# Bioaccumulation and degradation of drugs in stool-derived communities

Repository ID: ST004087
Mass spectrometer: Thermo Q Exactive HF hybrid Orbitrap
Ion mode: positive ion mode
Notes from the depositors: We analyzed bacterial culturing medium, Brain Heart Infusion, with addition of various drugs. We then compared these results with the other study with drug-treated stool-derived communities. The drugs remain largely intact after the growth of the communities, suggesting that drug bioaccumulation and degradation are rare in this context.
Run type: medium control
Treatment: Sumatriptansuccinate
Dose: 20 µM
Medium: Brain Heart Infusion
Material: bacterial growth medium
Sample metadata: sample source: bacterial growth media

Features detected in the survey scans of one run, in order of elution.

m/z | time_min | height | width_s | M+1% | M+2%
224.1758 | 2.15 | 2.2e6 | 2 | - | -
118.0977 | 2.15 | 8.6e5 | 2 | - | -
754.4495 | 2.15 | 7.6e5 | 2 | 62 | -
396.2243 | 2.15 | 6.6e5 | 1 | - | -
273.1449 | 2.15 | 6.2e5 | 3 | - | -
98.0716 | 2.15 | 5.6e5 | 2 | - | -
176.0820 | 2.15 | 5.4e5 | 2 | - | -
279.1600 | 2.15 | 4.0e5 | 6 | - | -
294.1672 | 2.16 | 1.3e6 | 2 | - | -
242.1133 | 2.16 | 1.3e6 | 4 | - | -
235.1810 | 2.16 | 1.3e6 | 2 | - | -
217.1544 | 2.16 | 7.9e5 | 2 | - | -
256.1463 | 2.16 | 7.8e5 | 2 | - | -
512.3444 | 2.16 | 3.4e5 | 3 | - | -
293.1720 | 2.16 | 2.7e6 | 2 | - | -
257.1007 | 2.16 | 2.3e6 | 2 | - | -
235.0967 | 2.16 | 1.7e6 | 2 | - | -
550.3352 | 2.16 | 1.2e6 | 3 | - | -
117.1025 | 2.16 | 1.2e6 | 2 | - | -
335.0437 | 2.16 | 1.1e6 | 3 | - | -
202.1550 | 2.16 | 9.5e5 | 3 | - | -
479.2867 | 2.16 | 8.8e5 | 3 | - | -
214.1072 | 2.16 | 8.1e5 | 3 | - | -
273.0744 | 2.16 | 7.6e5 | 4 | - | -
413.2755 | 2.16 | 7.3e5 | 5 | - | -
346.1609 | 2.16 | 7.0e5 | 3 | - | -
386.2758 | 2.16 | 6.7e5 | 5 | - | -
253.1184 | 2.16 | 5.4e5 | 5 | - | -
157.1335 | 2.16 | 4.3e5 | 3 | - | -
273.2174 | 2.16 | 4.3e5 | 2 | - | -
546.3274 | 2.16 | 4.1e5 | 3 | - | -
248.6407 | 2.17 | 3.6e6 | 2 | 30 | -
725.3985 | 2.17 | 3.6e6 | 2 | 41 | -
524.3444 | 2.17 | 3.3e6 | 3 | 26 | -
496.2743 | 2.17 | 2.3e6 | 2 | 28 | -
173.1285 | 2.17 | 1.5e6 | 3 | - | -
326.1711 | 2.17 | 1.2e6 | 7 | - | -
76.0761 | 2.17 | 1.2e6 | 2 | - | -
549.3401 | 2.17 | 1.1e6 | 2 | - | -
673.4033 | 2.17 | 9.5e5 | 2 | - | -
513.2685 | 2.17 | 9.2e5 | 2 | - | -
374.2758 | 2.17 | 8.4e5 | 2 | - | -
171.1128 | 2.17 | 6.8e5 | 3 | - | -
271.1401 | 2.17 | 6.2e5 | 4 | - | -
224.1507 | 2.17 | 5.2e5 | 2 | - | -
507.2089 | 2.17 | 4.7e5 | 5 | - | -
582.3969 | 2.17 | 4.7e5 | 2 | - | -
630.3675 | 2.17 | 4.4e5 | 2 | - | -
122.8199 | 2.17 | 4.2e5 | 2 | - | -
414.1875 | 2.17 | 3.6e5 | 4 | - | -
631.3199 | 2.18 | 2.6e6 | 2 | 35 | -
386.1684 | 2.18 | 2.6e6 | 2 | - | -
581.3659 | 2.18 | 1.8e6 | 3 | 40 | -
229.1548 | 2.18 | 1.5e6 | 4 | - | -
657.3971 | 2.18 | 1.5e6 | 2 | 51 | -
399.2598 | 2.18 | 1.1e6 | 5 | - | -
433.2447 | 2.18 | 9.8e5 | 3 | - | -
422.2400 | 2.18 | 8.4e5 | 3 | - | -
158.0965 | 2.18 | 8.1e5 | 2 | - | -
792.4394 | 2.18 | 6.5e5 | 2 | - | -
732.4650 | 2.18 | 6.3e5 | 2 | - | -
253.1542 | 2.18 | 5.5e5 | 4 | - | -
616.3817 | 2.18 | 5.4e5 | 2 | - | -
498.3286 | 2.18 | 5.1e5 | 2 | - | -
327.0084 | 2.18 | 4.7e5 | 11 | - | -
421.2420 | 2.18 | 4.6e5 | 2 | - | -
292.1182 | 2.18 | 4.6e5 | 2 | - | -
210.1236 | 2.18 | 4.4e5 | 2 | - | -
425.2759 | 2.18 | 3.6e5 | 4 | - | -
445.3020 | 2.18 | 3.3e5 | 4 | - | -
276.1708 | 2.18 | 3.6e6 | 2 | 15 | -
221.1034 | 2.18 | 2.3e6 | 2 | - | -
282.1562 | 2.18 | 1.3e6 | 3 | - | -
602.3662 | 2.18 | 1.0e6 | 3 | 34 | -
225.1598 | 2.18 | 9.6e5 | 3 | - | -
315.1917 | 2.18 | 7.0e5 | 2 | - | -
401.2757 | 2.18 | 5.5e5 | 4 | - | -
415.2194 | 2.18 | 5.1e5 | 3 | - | -
170.0813 | 2.18 | 4.5e5 | 4 | - | -
220.1083 | 2.18 | 4.3e5 | 5 | - | -
267.1160 | 2.18 | 4.0e5 | 2 | - | -
60.5469 | 2.18 | 3.8e5 | 3 | - | -
393.2358 | 2.19 | 3.5e6 | 2 | 17 | -
360.1949 | 2.19 | 2.7e6 | 8 | 18 | -
638.3873 | 2.19 | 2.1e6 | 2 | 32 | -
305.1498 | 2.19 | 1.2e6 | 2 | - | -
259.1652 | 2.19 | 1.1e6 | 2 | - | -
399.2732 | 2.19 | 6.6e5 | 2 | - | -
618.3616 | 2.19 | 6.5e5 | 2 | - | -
419.1903 | 2.19 | 6.3e5 | 2 | - | -
289.2236 | 2.19 | 6.3e5 | 2 | - | -
228.0689 | 2.19 | 5.5e5 | 2 | - | -
243.1834 | 2.19 | 5.0e5 | 4 | - | -
60.5459 | 2.19 | 4.8e5 | 3 | - | -
314.1488 | 2.19 | 4.2e5 | 4 | - | -
724.4022 | 2.19 | 4.0e5 | 3 | - | -
119.0898 | 2.19 | 3.5e5 | 8 | - | -
253.1007 | 2.19 | 3.3e5 | 2 | - | -
455.2616 | 2.20 | 4.1e6 | 2 | 20 | -
213.1234 | 2.20 | 4.0e6 | 3 | 11 | -
